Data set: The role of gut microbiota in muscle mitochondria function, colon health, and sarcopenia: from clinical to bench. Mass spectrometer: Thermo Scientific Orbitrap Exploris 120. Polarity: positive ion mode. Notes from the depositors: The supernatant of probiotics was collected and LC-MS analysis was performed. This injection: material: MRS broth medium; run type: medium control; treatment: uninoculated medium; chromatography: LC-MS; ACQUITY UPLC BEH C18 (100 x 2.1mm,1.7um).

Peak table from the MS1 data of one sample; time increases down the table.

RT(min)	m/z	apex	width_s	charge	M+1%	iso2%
4.50	422.7	1.8e6	4	1	14	-
4.50	527.8	1.8e6	3	-	-	-
4.50	846.9	1.6e6	3	1	73	-
4.50	847.4	1.5e6	5	1	34	-
4.50	931.4	1.4e6	3	-	-	-
4.50	670.1	1.3e6	3	1	29	-
4.50	719.4	1.1e6	4	-	-	-
4.50	361.7	1.0e6	5	-	-	-
4.50	695.3	9.5e5	4	1	46	-
4.50	402.7	9.2e5	5	-	-	-
4.50	830.4	8.7e5	3	-	-	-
4.50	463.2	8.7e5	3	-	-	-
4.50	855.9	8.1e5	3	-	-	-
4.50	273.1	7.4e5	7	-	-	-
4.50	420.2	6.8e5	4	-	-	-
4.50	719.9	6.8e5	4	-	-	-
4.50	1122.5	6.5e5	3	-	-	-
4.50	690.3	6.1e5	7	-	-	-
4.50	564.3	6.0e5	5	-	-	-
4.50	621.3	5.4e5	4	-	-	-
4.51	764.4	4.7e6	3	1	32	-
4.51	712.3	4.3e6	3	1	27	-
4.51	390.7	4.2e6	5	-	-	-
4.51	366.2	3.8e6	3	-	-	-
4.51	764.9	3.2e6	3	1	14	-
4.51	712.8	2.9e6	3	1	17	-
4.51	521.8	2.8e6	3	1	32	-
4.51	588.3	2.2e6	3	1	23	-
4.51	799.4	1.5e6	3	-	-	-
4.51	798.9	1.5e6	3	1	48	-
4.51	522.3	1.3e6	4	-	-	-
4.51	618.3	1.1e6	3	1	29	-
4.51	648.3	9.8e5	4	1	37	-
4.51	675.3	8.7e5	3	1	30	-
4.51	437.2	8.5e5	4	-	-	-
4.51	347.2	8.1e5	4	-	-	-
4.51	452.2	6.9e5	3	-	-	-
4.51	855.4	6.8e5	5	1	85	-
4.51	688.3	5.8e5	5	-	-	-
4.51	630.3	5.3e5	5	-	-	-
